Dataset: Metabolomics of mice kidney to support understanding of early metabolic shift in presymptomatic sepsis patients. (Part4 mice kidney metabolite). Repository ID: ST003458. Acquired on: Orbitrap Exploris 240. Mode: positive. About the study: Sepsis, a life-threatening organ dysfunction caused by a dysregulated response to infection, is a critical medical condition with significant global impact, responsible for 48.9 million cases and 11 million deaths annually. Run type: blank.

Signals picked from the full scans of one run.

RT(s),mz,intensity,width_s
781,528.768,6.9e4,25
781,538.539,6.3e4,19
781,142.086,6.0e4,11
781,357.281,5.9e4,4
781,596.510,5.6e4,6
781,683.544,2.6e5,5
781,374.307,2.0e5,6
781,397.272,9.4e4,124
781,393.278,9.1e4,5
781,543.842,8.1e4,23
781,448.349,7.0e4,9
781,139.075,6.3e4,20
781,181.987,5.2e4,3
782,362.327,2.6e5,6
782,379.262,1.5e5,5
782,491.309,9.0e4,17
782,183.138,7.0e4,14
782,587.868,6.9e4,9
782,315.134,6.7e4,16
782,73.969,6.0e4,7
782,268.227,5.5e4,12
783,257.248,8.0e4,30
783,125.107,6.2e4,9
783,336.326,6.2e4,10
783,848.517,5.9e4,4
783,614.485,5.6e4,9
783,584.473,2.2e5,7
783,270.279,1.2e5,10
783,246.863,8.4e4,49
783,347.126,8.1e4,118
783,409.253,7.5e4,4
783,489.315,7.4e4,7
783,237.185,7.0e4,9
783,144.983,5.5e4,5
784,148.973,6.4e4,5
784,281.211,5.5e4,6
784,319.284,5.3e4,7
784,135.080,5.1e4,4
784,253.180,8.3e4,154
784,439.203,6.6e4,5
784,631.893,5.1e4,5
785,193.122,7.8e4,86
785,632.277,6.0e4,12
785,218.211,5.6e4,17
786,540.447,2.3e5,7
786,369.384,7.3e4,40
786,148.097,5.2e4,4
786,80.948,4.9e4,5
787,507.793,7.2e4,21
787,267.268,7.0e4,11
787,135.102,6.9e4,18
787,183.174,6.7e4,21
787,287.269,6.7e4,28
787,429.369,6.7e4,5
787,402.358,6.3e4,23
787,210.110,5.8e4,8
788,716.552,7.8e4,6
788,653.407,7.3e4,7
788,343.296,6.9e4,14
788,503.799,6.3e4,14
788,318.264,5.4e4,5
788,672.526,1.3e5,11
788,760.464,6.8e4,27
788,99.080,6.7e4,15
788,193.970,6.1e4,10
788,221.154,5.2e4,9
788,326.147,4.7e4,4
789,350.327,5.8e4,9
790,229.143,6.7e4,23
790,497.425,7.0e4,5
790,595.372,6.8e4,6
790,359.243,6.0e4,5
790,470.812,5.6e4,3
790,556.442,5.5e4,5
791,716.437,9.4e4,14
791,246.178,7.4e4,26
791,148.097,5.9e4,3
791,615.455,5.3e4,9
791,184.144,4.8e4,3
792,467.301,7.4e4,4
792,522.598,7.1e4,26
792,103.075,6.5e4,11
792,233.175,6.5e4,18
792,93.070,6.2e4,10
792,315.253,5.3e4,9
793,452.395,2.3e5,7
793,628.499,1.7e5,9
793,133.960,5.1e4,9
793,288.290,4.8e4,11
794,469.329,9.4e4,12
794,185.154,7.2e4,8
794,143.107,6.5e4,25
794,331.889,6.4e4,7
794,88.087,5.8e4,13
794,481.817,6.8e4,18
794,614.484,6.1e4,5
795,193.143,8.0e4,76
795,585.477,7.1e4,8
796,168.102,7.2e4,9
796,207.174,6.6e4,20
796,197.117,5.9e4,26
796,365.303,7.8e4,39
796,309.241,6.8e4,12
796,67.054,6.7e4,10
796,80.948,6.0e4,5
796,431.777,5.6e4,5
797,87.083,4.0e5,7
797,70.065,7.7e4,110
797,199.133,7.2e4,16
797,557.850,6.9e4,5
797,691.350,6.4e4,6
797,328.012,5.5e4,5
798,87.077,3.0e5,53
798,584.473,2.5e5,10
798,291.195,7.4e4,15
798,448.350,6.6e4,7
798,684.203,6.4e4,23
798,522.753,6.1e4,12
798,203.053,6.0e4,9
798,135.080,5.4e4,5
798,258.215,8.2e4,37
798,521.829,7.6e4,7
798,139.075,7.2e4,34
798,299.162,6.9e4,18
798,549.507,6.7e4,6
798,503.799,5.8e4,10
798,156.102,5.0e4,11
798,130.123,5.0e4,5
799,177.956,6.2e4,6
799,144.983,6.2e4,14
799,587.868,5.9e4,8
800,326.147,9.0e4,42
800,439.379,7.5e4,26
800,315.253,5.7e4,5
800,267.268,5.6e4,10
800,684.297,5.4e4,5
800,187.096,5.1e4,11
800,702.413,5.1e4,7
800,540.447,2.5e5,11
800,237.221,6.7e4,57
800,150.112,6.3e4,13
800,211.094,6.2e4,10
800,158.118,5.2e4,14
801,564.359,9.0e4,77
801,555.354,6.3e4,5
801,210.110,5.6e4,15
801,190.988,5.1e4,6
802,113.096,7.7e4,66
802,552.484,6.0e4,13
802,256.300,6.0e4,7
802,103.050,5.9e4,5
802,152.969,5.7e4,8
802,148.097,5.7e4,11
802,359.243,5.7e4,14
802,177.112,5.5e4,9
802,246.243,5.3e4,6
802,163.075,7.9e4,28
802,225.110,6.7e4,22
802,656.495,6.5e4,5
802,376.819,4.9e4,5
803,168.102,5.7e4,5
804,496.421,2.6e5,11
804,225.185,6.1e4,12
804,556.442,7.6e4,49
804,323.916,7.6e4,40
804,448.350,7.0e4,11
804,336.326,6.4e4,17
804,129.048,5.2e4,5
804,267.158,5.2e4,7
805,612.468,9.1e4,15
806,452.395,2.4e5,11
806,760.464,7.2e4,39
806,89.964,7.1e4,79
806,313.310,7.1e4,11
806,608.385,5.9e4,6
806,285.298,8.3e4,45
806,180.102,5.3e4,7
806,229.143,5.1e4,5
807,408.368,1.0e5,26
807,472.780,6.0e4,6
808,143.070,7.3e4,36
808,511.327,6.7e4,4
808,453.398,5.6e4,8
808,320.921,5.6e4,7
809,631.393,7.7e4,40
809,267.231,5.8e4,27
810,193.159,7.2e4,43
810,380.337,6.6e4,32
810,187.133,6.3e4,16
810,563.467,4.7e4,5
810,568.442,9.1e4,15
810,246.178,5.9e4,14
811,150.112,6.9e4,11
811,119.085,6.4e4,11
811,804.490,6.0e4,23
811,174.962,5.7e4,18
812,579.362,8.3e4,10
812,142.123,6.9e4,11
812,193.970,6.5e4,44
812,609.881,5.7e4,5
812,427.392,2.0e5,6
812,270.279,6.4e4,15
812,350.327,6.3e4,17
812,103.075,6.3e4,13
812,190.988,5.0e4,9
813,528.768,7.3e4,24
813,343.296,6.0e4,8
813,158.118,5.8e4,14
813,233.175,5.3e4,9
814,446.801,8.3e4,30
814,177.956,6.0e4,8
814,114.055,5.8e4,8
814,467.301,5.4e4,5
814,303.289,1.3e5,12
814,158.964,5.1e4,4
814,152.969,4.6e4,6
814,215.070,4.6e4,8
815,245.051,6.8e4,20
815,103.050,6.7e4,22
815,196.126,6.4e4,13
815,507.794,6.4e4,14
815,508.458,6.3e4,16
815,187.096,5.8e4,4
815,129.048,5.6e4,7
815,524.416,1.1e5,15
815,294.866,7.1e4,34
815,760.577,6.4e4,3
816,237.185,6.3e4,28
817,213.185,6.6e4,20
817,684.298,6.4e4,13
817,207.174,5.9e4,10
817,538.539,4.9e4,7
818,359.243,7.2e4,16
818,703.215,6.3e4,7
818,153.127,6.2e4,4
818,350.327,5.7e4,3
818,489.315,5.2e4,6
818,369.384,7.7e4,18
818,439.380,7.1e4,9
818,211.094,6.6e4,10
818,309.937,4.7e4,5
819,555.354,7.0e4,11
819,267.268,6.3e4,12
819,184.133,5.8e4,16
819,580.783,5.2e4,6
819,256.300,4.9e4,3
819,148.973,6.0e4,13
819,144.983,5.7e4,3
819,113.096,5.3e4,6
819,595.372,5.3e4,4
819,521.773,5.0e4,4
820,702.214,9.1e4,11
820,88.022,7.3e4,94
820,716.553,7.0e4,7
820,233.175,6.6e4,7
820,431.777,6.0e4,5
821,75.100,7.0e4,10
821,549.507,6.1e4,9
821,614.484,6.0e4,10
821,241.068,5.6e4,14
821,299.162,5.0e4,5
821,480.390,9.5e4,14
821,573.358,6.5e4,9
821,257.248,6.1e4,18
822,149.961,9.2e4,73
822,319.284,6.5e4,18
822,700.266,6.2e4,5
822,522.598,5.5e4,25
823,207.174,6.3e4,11
823,135.969,5.6e4,17
823,672.526,1.1e5,7
823,285.298,7.2e4,15
823,225.185,7.1e4,10
823,522.753,6.1e4,9
823,218.211,6.1e4,15
823,175.096,5.9e4,6
823,452.395,5.1e4,11
824,469.296,9.2e4,65
824,388.355,7.9e4,26
824,270.279,7.5e4,14
824,148.097,7.3e4,3
824,380.337,6.6e4,7
824,608.386,6.2e4,6
824,244.227,5.5e4,4
824,233.190,5.4e4,8
824,702.414,4.9e4,13
825,366.373,2.3e5,32
825,135.102,6.9e4,12
825,328.012,5.6e4,5
825,268.227,5.5e4,10
825,239.126,5.1e4,6
825,183.138,7.4e4,42
825,230.890,6.2e4,7
825,187.096,5.8e4,6
825,144.983,5.5e4,16
825,106.086,5.2e4,9
826,340.394,1.3e5,19
826,379.282,9.1e4,7
826,127.112,7.7e4,33
826,88.087,5.5e4,7
826,549.507,5.5e4,5
827,511.327,9.4e4,3
827,507.794,7.8e4,19
827,350.327,7.0e4,8
827,320.920,6.8e4,7
827,93.070,5.9e4,14
827,348.311,5.2e4,9
827,423.275,4.9e4,9
827,628.499,1.7e5,7
827,481.817,7.3e4,14
827,471.796,6.9e4,9
827,361.222,6.6e4,55
827,337.932,5.7e4,5
827,155.047,5.3e4,6
828,172.170,7.3e4,33
828,472.781,5.7e4,5
829,477.301,8.2e4,59
829,394.352,6.2e4,19
829,148.973,6.0e4,5
829,284.267,4.9e4,4
829,85.101,6.9e4,12
829,265.253,6.6e4,12
829,244.227,6.6e4,8
829,144.102,6.5e4,14
829,595.372,6.3e4,7
829,175.036,6.2e4,8
830,584.473,2.0e5,7
830,114.055,6.6e4,14
831,181.987,6.7e4,7
831,551.346,6.7e4,3
831,73.969,5.5e4,5
831,568.442,8.3e4,5
832,331.889,6.0e4,29
832,168.102,5.7e4,11
832,278.246,5.7e4,3
832,230.890,5.5e4,8
833,521.829,8.6e4,11
833,131.070,8.4e4,93
833,288.290,5.3e4,10
833,187.133,6.8e4,8
833,359.243,4.6e4,3
834,540.447,2.5e5,7
834,315.134,9.7e4,76
834,464.431,6.4e4,14
834,287.269,6.3e4,35
834,103.050,6.1e4,20
834,155.047,5.4e4,3
834,129.048,5.1e4,3
835,308.295,9.3e4,6
835,281.912,8.0e4,60
835,119.085,6.0e4,7
835,359.352,6.0e4,5
835,524.416,6.0e4,7
835,380.337,7.3e4,14
835,139.075,6.7e4,20
835,153.127,6.6e4,15
835,237.185,6.4e4,20
835,135.080,6.2e4,5
835,309.241,5.8e4,8
835,106.086,5.8e4,9
835,477.802,5.4e4,7
835,152.107,5.4e4,5
836,543.842,8.0e4,41
836,369.384,6.1e4,5
836,372.319,4.8e4,4
837,246.862,8.7e4,13
837,177.956,6.5e4,7
837,446.802,6.1e4,9
837,804.490,5.9e4,5
837,237.148,5.6e4,6
837,350.947,8.4e4,74
837,174.992,6.4e4,3
837,246.178,6.0e4,16
837,187.096,5.9e4,11
838,245.051,7.1e4,29
838,612.469,6.7e4,7
838,503.799,6.4e4,16
838,664.662,5.8e4,5
838,278.246,5.4e4,5
839,496.421,2.9e5,7
839,134.959,7.6e4,92
839,521.773,6.5e4,18
839,653.407,6.0e4,5
839,88.087,5.5e4,7
839,203.107,5.0e4,8
839,183.174,7.4e4,77
839,331.889,6.9e4,16
839,448.350,6.8e4,7
839,197.117,6.8e4,29
839,609.881,5.5e4,7
840,587.869,5.8e4,7
840,184.144,5.5e4,9
840,181.987,5.4e4,10
840,376.819,5.2e4,8
840,489.315,7.1e4,7
840,127.112,6.7e4,20
840,85.101,6.4e4,25
840,129.048,5.1e4,5
841,565.855,8.0e4,16
841,233.175,6.0e4,13
